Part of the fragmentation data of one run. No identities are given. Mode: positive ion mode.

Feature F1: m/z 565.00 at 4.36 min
MZ | Relative %
81.070 | 44
91.054 | 86
93.069 | 63
95.048 | 71
97.063 | 40
105.070 | 52
107.073 | 91
109.064 | 57
119.084 | 52
120.080 | 100
121.064 | 40
121.087 | 51
123.081 | 65
130.064 | 46
131.073 | 44
132.079 | 77
134.095 | 76
136.061 | 73
138.065 | 75
144.078 | 46
146.095 | 49
148.075 | 44
151.038 | 41
158.095 | 44
160.110 | 51
176.108 | 41
195.089 | 73
467.245 | 59

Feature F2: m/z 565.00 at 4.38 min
MZ | Relative %
79.055 | 36
81.070 | 29
91.054 | 47
93.069 | 30
95.049 | 49
95.085 | 39
97.064 | 29
105.070 | 51
106.064 | 39
107.071 | 54
107.084 | 30
109.064 | 37
119.084 | 30
120.080 | 100
121.064 | 39
123.043 | 30
123.081 | 39
132.080 | 57
134.098 | 34
136.061 | 67
138.065 | 42
146.096 | 37
162.091 | 39
177.099 | 29
195.089 | 54
282.076 | 30
393.208 | 45
467.240 | 36

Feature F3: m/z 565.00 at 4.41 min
MZ | Relative %
89.060 | 17
91.054 | 10
95.049 | 7
105.069 | 10
106.066 | 6
107.073 | 14
107.085 | 5
111.044 | 5
119.085 | 8
120.081 | 14
121.064 | 6
121.087 | 5
123.081 | 5
132.079 | 8
133.088 | 10
134.095 | 8
136.060 | 12
137.062 | 5
138.066 | 8
144.081 | 6
146.061 | 5
146.096 | 7
162.092 | 5
169.078 | 5
195.087 | 9
282.075 | 8
393.209 | 100
394.211 | 17

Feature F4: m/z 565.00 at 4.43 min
MZ | Relative %
79.054 | 4
89.060 | 27
91.054 | 5
93.070 | 5
95.049 | 5
105.070 | 4
106.064 | 4
107.073 | 6
117.068 | 3
119.073 | 3
120.081 | 7
121.066 | 3
121.075 | 3
121.088 | 4
123.081 | 3
128.061 | 3
129.070 | 3
132.081 | 3
133.085 | 11
136.063 | 6
136.098 | 6
138.065 | 4
148.076 | 3
169.076 | 3
179.154 | 5
195.086 | 5
393.208 | 100
394.212 | 19

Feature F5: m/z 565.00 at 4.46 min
MZ | Relative %
79.055 | 7
81.058 | 9
89.060 | 16
91.054 | 10
93.058 | 7
93.070 | 9
96.081 | 12
105.070 | 8
107.072 | 10
114.091 | 6
117.069 | 5
120.081 | 16
121.076 | 16
121.088 | 8
122.084 | 10
132.082 | 7
133.087 | 10
134.096 | 7
136.061 | 8
136.100 | 54
137.101 | 14
138.066 | 6
176.143 | 6
179.154 | 33
195.087 | 11
281.047 | 6
393.210 | 100
394.213 | 20

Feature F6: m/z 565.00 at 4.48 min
MZ | Relative %
79.054 | 12
80.049 | 6
81.057 | 18
91.054 | 10
93.070 | 8
94.053 | 7
94.065 | 7
95.060 | 8
96.081 | 19
107.073 | 12
114.090 | 8
120.080 | 10
121.076 | 26
121.089 | 9
122.083 | 23
132.080 | 8
133.089 | 8
134.095 | 8
135.091 | 10
136.059 | 6
136.099 | 100
137.105 | 20
146.095 | 6
179.154 | 58
180.158 | 8
362.242 | 7
393.207 | 41
394.213 | 8

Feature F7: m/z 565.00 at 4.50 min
MZ | Relative %
79.054 | 12
80.049 | 9
81.057 | 21
91.054 | 19
93.070 | 14
94.065 | 9
96.081 | 24
105.070 | 19
106.065 | 9
107.073 | 15
109.064 | 9
120.081 | 20
121.064 | 11
121.076 | 30
121.089 | 14
122.084 | 24
132.081 | 12
133.087 | 10
134.096 | 12
135.079 | 10
135.104 | 11
136.062 | 11
136.099 | 100
137.103 | 28
179.154 | 60
195.088 | 12
393.209 | 26
477.227 | 18

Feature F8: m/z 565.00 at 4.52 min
MZ | Relative %
79.054 | 29
81.069 | 28
91.055 | 34
93.069 | 33
94.065 | 23
95.048 | 25
105.069 | 46
106.065 | 24
107.072 | 39
109.065 | 25
117.070 | 30
120.080 | 43
121.064 | 24
121.088 | 26
123.080 | 53
132.080 | 30
134.095 | 26
135.102 | 27
136.061 | 31
136.099 | 100
138.066 | 22
144.081 | 26
162.091 | 21
179.154 | 48
195.087 | 46
393.207 | 42
477.228 | 54
511.265 | 36

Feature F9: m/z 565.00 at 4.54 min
MZ | Relative %
79.054 | 27
81.071 | 24
91.054 | 48
93.070 | 29
95.048 | 25
95.085 | 23
97.065 | 24
105.069 | 46
107.074 | 24
107.085 | 25
109.065 | 27
117.068 | 25
119.086 | 22
120.080 | 50
121.065 | 28
121.102 | 22
123.081 | 100
132.079 | 24
136.062 | 47
136.099 | 34
144.082 | 26
154.978 | 22
179.154 | 22
195.087 | 32
239.129 | 27
393.208 | 29
477.230 | 24
511.275 | 41

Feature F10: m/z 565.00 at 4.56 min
MZ | Relative %
79.055 | 16
81.071 | 15
91.054 | 16
93.071 | 18
95.049 | 12
97.065 | 13
105.070 | 21
106.066 | 14
107.073 | 22
107.085 | 12
109.065 | 12
117.071 | 12
119.086 | 15
120.081 | 28
123.081 | 40
129.070 | 12
130.065 | 12
132.081 | 14
134.097 | 12
136.061 | 23
138.067 | 11
144.081 | 13
151.075 | 14
195.088 | 17
239.126 | 15
253.050 | 11
437.236 | 100
438.242 | 20

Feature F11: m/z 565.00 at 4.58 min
MZ | Relative %
79.054 | 3
89.060 | 16
91.054 | 5
93.070 | 3
95.049 | 3
105.070 | 4
107.072 | 4
107.086 | 3
109.066 | 2
117.069 | 2
119.085 | 3
120.081 | 4
123.081 | 3
130.978 | 2
131.086 | 2
132.082 | 2
133.086 | 8
134.097 | 3
136.062 | 5
148.077 | 2
148.112 | 3
149.024 | 2
150.077 | 2
195.088 | 3
437.193 | 3
437.236 | 100
438.240 | 23
439.234 | 3

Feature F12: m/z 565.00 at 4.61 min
MZ | Relative %
81.071 | 3
89.060 | 21
91.055 | 6
93.070 | 3
95.050 | 2
105.070 | 4
106.065 | 2
107.074 | 15
107.087 | 2
109.065 | 3
119.087 | 3
120.081 | 13
121.066 | 3
121.088 | 4
123.081 | 2
129.069 | 3
132.083 | 4
133.086 | 10
134.095 | 5
136.063 | 4
144.080 | 3
148.111 | 3
158.096 | 2
195.087 | 2
437.237 | 100
438.240 | 20
439.243 | 4
453.207 | 2

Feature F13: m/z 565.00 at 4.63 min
MZ | Relative %
79.054 | 5
81.070 | 4
89.060 | 10
91.055 | 8
93.070 | 4
95.049 | 5
95.086 | 4
97.065 | 4
99.045 | 5
105.070 | 7
106.065 | 4
107.073 | 39
109.065 | 4
119.086 | 4
120.081 | 25
121.065 | 4
121.088 | 6
131.086 | 5
132.082 | 7
133.086 | 10
134.096 | 8
136.062 | 6
195.089 | 4
218.154 | 7
220.169 | 7
437.237 | 100
438.241 | 23
439.241 | 4

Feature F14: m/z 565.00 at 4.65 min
MZ | Relative %
89.060 | 11
91.055 | 22
93.070 | 12
95.050 | 14
99.045 | 12
105.070 | 18
107.073 | 45
107.085 | 13
108.079 | 12
109.065 | 12
117.070 | 13
119.086 | 11
120.081 | 41
121.065 | 10
121.087 | 12
123.080 | 12
131.085 | 11
132.081 | 20
133.087 | 12
134.097 | 13
135.081 | 14
136.062 | 19
146.096 | 12
150.116 | 11
437.235 | 100
438.239 | 17
521.256 | 46
555.300 | 19

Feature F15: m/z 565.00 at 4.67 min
MZ | Relative %
79.054 | 24
91.055 | 54
93.071 | 26
95.050 | 33
99.044 | 32
105.070 | 36
106.066 | 21
107.073 | 39
107.085 | 21
109.066 | 28
115.054 | 21
117.070 | 21
119.085 | 25
120.081 | 44
121.065 | 20
123.081 | 21
131.085 | 22
132.080 | 22
135.081 | 26
136.062 | 42
137.061 | 20
144.082 | 20
149.108 | 28
195.086 | 21
393.209 | 23
437.237 | 89
521.257 | 100
555.306 | 27

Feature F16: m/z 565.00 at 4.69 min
MZ | Relative %
79.054 | 25
81.070 | 39
91.055 | 87
93.070 | 32
95.049 | 42
99.045 | 27
105.071 | 58
107.073 | 37
107.086 | 30
109.065 | 36
115.055 | 28
117.070 | 25
119.086 | 34
120.081 | 52
121.066 | 34
123.081 | 30
129.070 | 26
131.087 | 30
132.081 | 41
133.086 | 27
134.097 | 24
135.081 | 25
136.063 | 37
146.096 | 29
147.080 | 25
437.237 | 100
521.262 | 38
555.301 | 28

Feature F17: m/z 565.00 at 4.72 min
MZ | Relative %
79.053 | 11
81.069 | 9
91.055 | 24
93.070 | 14
95.049 | 15
99.044 | 10
105.070 | 18
106.066 | 9
107.073 | 17
107.086 | 9
109.065 | 12
119.085 | 15
120.080 | 17
130.065 | 10
131.085 | 12
132.080 | 12
133.102 | 9
134.097 | 9
135.081 | 12
136.063 | 12
146.097 | 12
158.098 | 9
160.112 | 11
267.031 | 9
393.208 | 9
437.235 | 20
481.262 | 100
482.266 | 22

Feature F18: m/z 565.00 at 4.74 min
MZ | Relative %
79.054 | 2
87.044 | 2
89.060 | 14
91.055 | 4
93.070 | 2
95.049 | 3
99.043 | 1
105.070 | 3
107.049 | 2
107.072 | 3
107.086 | 2
109.065 | 3
119.086 | 3
120.081 | 3
121.066 | 2
131.086 | 2
132.081 | 3
133.086 | 8
134.094 | 2
135.080 | 2
136.062 | 3
162.092 | 2
195.088 | 2
481.216 | 2
481.264 | 100
482.266 | 24
483.270 | 5
497.234 | 3

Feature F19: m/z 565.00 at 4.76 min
MZ | Relative %
79.054 | 2
81.070 | 2
89.060 | 17
91.054 | 3
93.071 | 2
95.050 | 2
97.064 | 1
105.070 | 3
107.049 | 1
107.074 | 2
107.086 | 2
109.065 | 2
119.086 | 1
120.082 | 2
123.081 | 2
131.085 | 2
133.086 | 9
133.101 | 1
134.098 | 1
135.081 | 1
136.062 | 2
195.087 | 1
241.014 | 2
481.218 | 3
481.263 | 100
482.266 | 23
483.267 | 5
497.236 | 2

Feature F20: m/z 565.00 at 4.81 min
MZ | Relative %
79.055 | 11
81.071 | 9
91.054 | 18
93.069 | 15
95.050 | 16
97.065 | 8
99.044 | 10
105.070 | 17
107.074 | 11
107.086 | 11
109.065 | 9
111.045 | 9
115.054 | 8
117.071 | 10
118.066 | 9
119.085 | 12
120.081 | 12
132.082 | 12
133.086 | 11
135.081 | 10
136.062 | 26
148.062 | 13
177.103 | 17
211.143 | 10
437.234 | 12
481.264 | 100
482.265 | 21
495.243 | 9

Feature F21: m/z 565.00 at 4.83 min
MZ | Relative %
79.055 | 28
81.070 | 22
91.054 | 45
93.071 | 37
95.050 | 30
95.086 | 24
97.064 | 23
105.070 | 38
107.087 | 27
109.065 | 23
115.055 | 22
117.070 | 23
119.086 | 34
120.081 | 26
121.065 | 24
123.081 | 23
130.067 | 21
132.081 | 24
133.087 | 20
135.081 | 26
136.062 | 43
147.082 | 20
177.102 | 39
333.188 | 23
363.201 | 22
437.234 | 24
481.263 | 100
482.264 | 22

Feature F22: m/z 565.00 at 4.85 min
MZ | Relative %
79.054 | 39
81.070 | 32
91.054 | 82
93.070 | 52
95.049 | 35
95.086 | 29
97.065 | 31
105.070 | 61
107.072 | 28
107.086 | 45
109.065 | 38
115.055 | 31
119.085 | 47
120.081 | 31
121.066 | 31
123.081 | 32
129.069 | 34
131.085 | 34
132.082 | 33
135.080 | 32
136.062 | 57
147.081 | 32
148.074 | 27
295.064 | 34
333.190 | 47
437.233 | 38
475.326 | 76
481.262 | 100

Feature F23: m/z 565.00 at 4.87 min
MZ | Relative %
79.055 | 8
81.070 | 9
89.061 | 9
91.055 | 15
93.071 | 11
95.049 | 7
95.087 | 7
96.082 | 8
105.070 | 11
109.066 | 8
114.092 | 18
117.070 | 7
119.086 | 10
121.065 | 7
123.081 | 7
131.086 | 9
133.088 | 9
133.102 | 7
136.063 | 16
147.081 | 7
209.167 | 11
322.253 | 7
437.239 | 7
475.330 | 69
476.331 | 21
481.268 | 12
525.292 | 100
526.294 | 26

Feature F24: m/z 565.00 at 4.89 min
MZ | Relative %
79.055 | 2
81.071 | 2
89.060 | 12
91.055 | 3
93.070 | 2
95.050 | 2
96.081 | 2
97.066 | 1
105.070 | 3
107.086 | 1
109.064 | 2
114.091 | 3
119.086 | 2
120.080 | 2
121.065 | 1
123.081 | 2
131.085 | 2
132.080 | 2
133.086 | 7
136.062 | 4
209.165 | 3
475.326 | 5
476.329 | 1
525.239 | 3
525.289 | 100
526.293 | 27
527.295 | 6
541.262 | 5

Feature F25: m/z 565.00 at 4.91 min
MZ | Relative %
79.054 | 1
86.097 | 1
87.045 | 1
89.060 | 12
91.055 | 2
93.070 | 1
95.050 | 1
105.070 | 2
107.074 | 1
107.085 | 1
109.065 | 2
117.070 | 1
119.086 | 2
120.081 | 2
123.081 | 1
133.087 | 8
136.062 | 3
146.097 | 1
177.113 | 1
211.144 | 2
475.328 | 2
525.240 | 2
525.290 | 100
525.346 | 2
526.294 | 26
527.295 | 6
541.264 | 6
542.266 | 1

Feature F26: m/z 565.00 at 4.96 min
MZ | Relative %
79.054 | 10
81.070 | 11
89.059 | 10
91.054 | 18
93.070 | 15
95.050 | 12
105.070 | 19
106.065 | 11
107.073 | 19
107.087 | 10
109.064 | 12
119.085 | 13
120.081 | 17
129.070 | 12
131.085 | 10
132.080 | 11
133.086 | 14
135.081 | 10
135.104 | 15
136.062 | 35
137.062 | 10
146.098 | 10
211.145 | 24
264.146 | 10
451.253 | 15
481.261 | 12
525.288 | 100
526.293 | 26

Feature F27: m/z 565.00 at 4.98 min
MZ | Relative %
81.071 | 25
91.055 | 39
93.070 | 28
95.050 | 26
95.086 | 23
97.065 | 23
105.070 | 44
106.066 | 21
107.074 | 35
107.086 | 20
109.065 | 29
117.071 | 20
119.086 | 31
120.081 | 34
121.065 | 22
121.088 | 22
123.081 | 27
130.066 | 22
131.086 | 23
132.080 | 25
133.087 | 21
136.061 | 56
147.081 | 20
179.154 | 22
451.251 | 29
481.263 | 25
525.290 | 100
526.294 | 29

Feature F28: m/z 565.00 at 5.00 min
MZ | Relative %
79.054 | 45
91.054 | 58
93.070 | 44
95.049 | 34
95.085 | 31
105.070 | 52
107.073 | 51
109.065 | 35
119.085 | 41
120.080 | 64
121.064 | 34
121.089 | 63
121.101 | 31
123.081 | 36
131.084 | 29
132.080 | 31
133.101 | 34
134.095 | 50
135.080 | 30
136.062 | 54
144.080 | 29
146.097 | 30
179.154 | 50
187.085 | 29
282.074 | 78
300.084 | 29
437.231 | 29
525.287 | 100

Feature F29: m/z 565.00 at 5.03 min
MZ | Relative %
79.054 | 45
81.070 | 38
89.060 | 39
91.053 | 100
93.069 | 54
95.049 | 49
95.086 | 41
97.065 | 42
105.070 | 65
107.072 | 44
107.085 | 45
109.065 | 45
117.070 | 45
119.085 | 49
120.080 | 77
121.065 | 38
121.088 | 57
123.081 | 41
131.085 | 44
132.079 | 44
134.096 | 61
136.062 | 59
179.153 | 44
282.074 | 64
377.212 | 41
407.223 | 83
421.200 | 42
525.287 | 66

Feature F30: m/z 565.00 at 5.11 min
MZ | Relative %
79.055 | 48
89.060 | 48
91.054 | 100
93.070 | 59
95.049 | 54
95.086 | 40
98.060 | 64
105.070 | 82
107.085 | 45
109.065 | 57
115.055 | 42
119.085 | 51
120.082 | 56
131.085 | 46
132.080 | 50
133.086 | 48
135.080 | 42
136.062 | 55
160.075 | 42
167.016 | 45
187.087 | 44
201.068 | 45
211.143 | 65
213.022 | 67
305.132 | 47
377.215 | 76
475.328 | 58
495.279 | 81

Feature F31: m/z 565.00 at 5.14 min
MZ | Relative %
70.065 | 49
79.054 | 42
91.054 | 97
93.070 | 53
95.049 | 53
98.060 | 47
105.070 | 77
107.073 | 38
107.086 | 39
109.065 | 36
117.069 | 36
119.085 | 40
120.081 | 85
121.087 | 40
123.081 | 38
131.085 | 56
132.081 | 49
133.088 | 46
133.101 | 40
134.095 | 40
136.062 | 45
143.086 | 36
154.071 | 42
211.147 | 38
377.215 | 100
493.261 | 40
495.275 | 68
525.287 | 44

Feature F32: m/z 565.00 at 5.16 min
MZ | Relative %
70.065 | 37
79.054 | 23
81.070 | 28
91.055 | 48
93.070 | 36
95.050 | 32
95.086 | 24
97.065 | 26
105.070 | 47
107.073 | 39
107.085 | 31
109.065 | 30
115.053 | 23
117.070 | 25
119.086 | 39
120.081 | 100
123.080 | 34
128.062 | 23
129.070 | 27
131.085 | 33
133.101 | 24
136.061 | 30
145.101 | 25
154.074 | 66
169.077 | 35
172.112 | 24
245.127 | 63
303.179 | 26

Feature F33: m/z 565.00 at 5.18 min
MZ | Relative %
79.054 | 29
81.070 | 25
91.054 | 68
93.070 | 37
95.049 | 41
105.070 | 63
107.073 | 50
107.085 | 30
109.065 | 42
112.051 | 36
117.069 | 26
119.086 | 31
120.081 | 100
121.065 | 32
123.081 | 34
129.069 | 30
131.085 | 33
133.101 | 31
136.062 | 46
147.081 | 26
151.076 | 24
154.075 | 57
169.078 | 32
172.113 | 29
179.154 | 24
245.129 | 44
313.071 | 29
495.279 | 25

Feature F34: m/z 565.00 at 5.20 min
MZ | Relative %
79.055 | 37
81.070 | 32
89.060 | 33
91.055 | 64
93.071 | 46
95.050 | 56
95.085 | 36
105.070 | 66
107.073 | 100
107.086 | 33
109.066 | 35
112.051 | 35
117.070 | 33
119.086 | 49
120.082 | 86
121.066 | 35
123.081 | 38
129.070 | 32
131.086 | 35
133.086 | 42
133.101 | 28
134.097 | 33
135.082 | 29
143.084 | 32
145.101 | 29
232.171 | 33
313.070 | 49
347.204 | 28

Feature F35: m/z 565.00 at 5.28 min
MZ | Relative %
79.054 | 27
81.070 | 32
89.060 | 33
91.054 | 54
93.070 | 37
95.049 | 34
95.085 | 26
97.065 | 28
105.070 | 56
107.074 | 49
107.086 | 40
109.064 | 36
111.043 | 25
117.070 | 32
119.085 | 36
120.081 | 77
123.080 | 31
131.085 | 27
132.081 | 41
133.087 | 61
133.100 | 36
134.096 | 29
135.080 | 30
136.062 | 46
143.084 | 26
303.177 | 31
421.240 | 100
437.237 | 27

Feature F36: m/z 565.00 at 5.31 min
MZ | Relative %
79.054 | 43
81.070 | 38
91.055 | 100
93.070 | 61
95.049 | 49
95.086 | 45
97.065 | 36
105.070 | 95
107.073 | 79
107.086 | 58
109.065 | 42
111.044 | 38
115.054 | 39
117.070 | 47
119.085 | 53
120.081 | 77
121.065 | 47
123.080 | 44
129.068 | 38
131.085 | 60
132.082 | 44
133.087 | 55
133.100 | 37
136.062 | 66
347.204 | 38
419.225 | 40
421.241 | 70
539.304 | 57

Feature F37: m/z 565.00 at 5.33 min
MZ | Relative %
79.054 | 56
81.070 | 37
91.055 | 100
93.070 | 71
95.049 | 62
95.085 | 44
97.064 | 39
99.043 | 44
105.070 | 95
107.073 | 54
107.085 | 55
109.065 | 53
115.055 | 44
117.069 | 51
119.086 | 45
120.081 | 62
121.066 | 46
121.101 | 41
123.081 | 47
129.070 | 41
131.085 | 45
133.100 | 38
134.098 | 39
135.081 | 43
136.061 | 64
145.101 | 50
421.239 | 75
539.304 | 46

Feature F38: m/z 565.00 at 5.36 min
MZ | Relative %
79.054 | 38
81.070 | 38
91.054 | 84
93.069 | 44
95.049 | 41
95.086 | 26
99.044 | 26
105.069 | 66
107.048 | 29
107.085 | 43
109.064 | 41
117.068 | 26
119.085 | 43
121.064 | 34
123.080 | 30
128.062 | 25
129.069 | 25
131.084 | 45
133.085 | 23
134.095 | 26
135.080 | 28
136.061 | 47
143.084 | 23
145.100 | 31
149.095 | 26
421.238 | 100
422.246 | 23
539.301 | 25

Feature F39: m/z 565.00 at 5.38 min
MZ | Relative %
79.054 | 40
81.070 | 51
91.054 | 100
93.069 | 56
95.049 | 58
95.085 | 44
99.044 | 34
105.069 | 98
107.084 | 62
109.064 | 64
111.044 | 35
115.054 | 39
117.070 | 37
119.085 | 48
120.081 | 38
121.064 | 49
123.079 | 40
128.060 | 34
129.068 | 43
131.084 | 60
133.086 | 34
133.100 | 30
135.080 | 44
136.060 | 49
145.100 | 44
149.095 | 38
421.239 | 85
539.299 | 37

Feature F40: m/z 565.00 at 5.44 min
MZ | Relative %
79.054 | 35
81.069 | 31
89.060 | 100
91.054 | 63
93.070 | 34
95.049 | 53
99.044 | 32
105.070 | 77
107.049 | 38
107.085 | 44
109.064 | 31
117.069 | 40
119.085 | 37
120.080 | 61
121.064 | 30
123.080 | 30
129.068 | 28
131.084 | 38
133.085 | 99
133.100 | 30
135.080 | 35
136.062 | 33
143.084 | 28
145.100 | 32
151.074 | 28
177.111 | 28
200.105 | 33
347.202 | 33

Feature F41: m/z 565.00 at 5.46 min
MZ | Relative %
79.054 | 26
81.070 | 23
89.059 | 40
91.054 | 52
93.070 | 33
95.050 | 56
98.060 | 28
103.055 | 28
105.070 | 67
107.048 | 41
107.085 | 36
109.064 | 35
117.069 | 28
119.085 | 36
120.081 | 100
121.065 | 31
123.079 | 25
131.085 | 23
133.085 | 25
138.115 | 23
143.085 | 23
145.100 | 28
147.081 | 29
151.075 | 31
154.073 | 39
347.203 | 52
495.277 | 94
509.253 | 35

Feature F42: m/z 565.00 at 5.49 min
MZ | Relative %
79.055 | 39
81.070 | 42
89.060 | 33
91.055 | 74
93.070 | 50
95.050 | 62
99.044 | 35
105.070 | 71
107.050 | 72
107.086 | 35
109.066 | 47
117.069 | 33
119.085 | 41
120.081 | 100
121.065 | 46
123.081 | 35
129.069 | 38
131.086 | 36
135.080 | 30
147.080 | 32
149.098 | 29
151.076 | 30
154.073 | 51
217.041 | 48
347.204 | 59
465.272 | 45
495.277 | 89
509.260 | 34

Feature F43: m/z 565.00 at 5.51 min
MZ | Relative %
79.055 | 51
81.070 | 35
91.055 | 86
93.071 | 51
95.050 | 65
97.065 | 40
105.071 | 87
107.050 | 72
107.087 | 41
109.066 | 55
117.070 | 40
117.103 | 36
119.086 | 61
120.081 | 71
121.065 | 41
123.082 | 51
129.070 | 40
131.086 | 47
133.101 | 45
136.062 | 44
143.086 | 37
145.102 | 38
154.074 | 35
201.160 | 64
217.041 | 89
316.111 | 42
465.268 | 100
495.276 | 37

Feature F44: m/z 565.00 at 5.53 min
MZ | Relative %
79.055 | 40
81.070 | 39
89.060 | 35
91.055 | 83
93.070 | 59
95.049 | 59
95.086 | 41
105.070 | 83
107.050 | 47
107.086 | 36
109.065 | 59
117.070 | 40
119.086 | 59
120.082 | 38
121.065 | 41
123.081 | 45
129.070 | 42
131.086 | 44
135.081 | 40
136.062 | 40
143.085 | 43
145.101 | 35
201.160 | 52
217.041 | 93
316.110 | 42
347.205 | 83
465.268 | 100
481.264 | 35

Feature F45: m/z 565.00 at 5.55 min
MZ | Relative %
79.055 | 21
81.070 | 26
83.050 | 20
89.060 | 26
91.055 | 48
93.070 | 34
95.049 | 38
95.086 | 23
105.070 | 49
107.050 | 26
107.086 | 28
109.065 | 28
119.087 | 33
120.081 | 25
121.067 | 22
123.081 | 33
129.069 | 21
131.087 | 26
132.082 | 21
133.101 | 22
136.062 | 29
217.043 | 45
239.091 | 30
251.038 | 21
269.047 | 22
316.111 | 23
347.205 | 100
465.268 | 35

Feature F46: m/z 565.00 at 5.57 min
MZ | Relative %
77.039 | 26
79.055 | 23
83.050 | 22
89.061 | 23
91.055 | 47
93.071 | 33
95.050 | 32
105.070 | 44
107.050 | 22
107.087 | 27
109.065 | 36
117.071 | 27
119.086 | 37
120.081 | 24
123.080 | 24
131.085 | 29
133.101 | 27
136.063 | 25
145.102 | 24
161.097 | 22
182.085 | 32
217.043 | 24
239.092 | 29
251.036 | 38
269.049 | 45
347.205 | 100
465.269 | 26
509.255 | 24

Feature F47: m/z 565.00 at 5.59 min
MZ | Relative %
79.055 | 35
81.070 | 48
83.050 | 31
89.061 | 56
91.054 | 66
93.070 | 58
95.049 | 51
105.070 | 68
107.086 | 44
109.065 | 46
117.070 | 38
119.086 | 51
120.082 | 40
121.065 | 43
123.081 | 40
129.069 | 43
131.086 | 42
133.086 | 48
133.101 | 33
135.081 | 38
136.062 | 39
143.086 | 35
182.084 | 76
239.085 | 32
251.038 | 56
269.048 | 62
347.205 | 94
465.267 | 100

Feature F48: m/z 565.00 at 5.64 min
MZ | Relative %
79.054 | 27
81.070 | 38
89.060 | 96
91.054 | 70
93.070 | 41
95.049 | 36
95.085 | 25
97.065 | 29
105.070 | 61
107.050 | 30
107.086 | 32
109.065 | 39
115.053 | 25
119.085 | 39
120.081 | 47
123.081 | 27
129.070 | 26
131.085 | 30
133.086 | 100
133.100 | 31
135.080 | 30
136.062 | 34
145.101 | 33
169.076 | 34
177.113 | 25
225.022 | 29
243.033 | 26
347.202 | 40

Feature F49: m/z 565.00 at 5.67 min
MZ | Relative %
79.055 | 41
81.069 | 52
89.060 | 31
91.054 | 80
93.070 | 48
95.049 | 55
95.085 | 42
97.064 | 31
105.070 | 67
107.049 | 32
107.072 | 49
107.085 | 43
109.065 | 45
119.085 | 51
120.081 | 100
121.064 | 41
123.081 | 39
129.069 | 30
131.085 | 41
133.085 | 49
133.101 | 32
135.081 | 49
136.061 | 38
143.084 | 32
145.101 | 30
149.095 | 35
169.076 | 41
237.021 | 32

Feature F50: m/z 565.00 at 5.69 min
MZ | Relative %
79.054 | 36
81.070 | 58
91.055 | 100
93.070 | 67
95.050 | 56
95.085 | 41
97.065 | 44
105.070 | 68
107.049 | 43
107.073 | 52
107.085 | 37
109.064 | 52
111.044 | 33
117.070 | 37
119.085 | 58
120.081 | 88
121.065 | 41
123.080 | 42
129.069 | 44
131.086 | 39
133.086 | 36
133.101 | 35
135.080 | 35
136.061 | 36
145.101 | 36
237.020 | 79
255.032 | 92
539.304 | 92

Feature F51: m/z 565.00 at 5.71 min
MZ | Relative %
79.054 | 22
81.069 | 18
91.053 | 47
93.070 | 28
95.049 | 25
95.085 | 22
105.069 | 34
107.072 | 20
107.085 | 19
109.064 | 24
111.043 | 17
119.084 | 32
120.079 | 28
121.064 | 22
123.079 | 18
129.069 | 17
131.084 | 17
135.079 | 18
136.061 | 17
145.099 | 17
147.080 | 16
225.066 | 22
237.018 | 45
243.078 | 19
255.030 | 51
539.300 | 100
540.300 | 22
553.278 | 25

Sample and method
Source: Actinobacteria
Acquired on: Xevo G2 Q-Tof
Study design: Marine actinobacteria isolate A07A1 was obtained from marine biota and examined for antibiofilm activity.
Run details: method: Xevo G2 Q-Tof
Data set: A07A1 Actinobacteria as Antibiofilm
MassIVE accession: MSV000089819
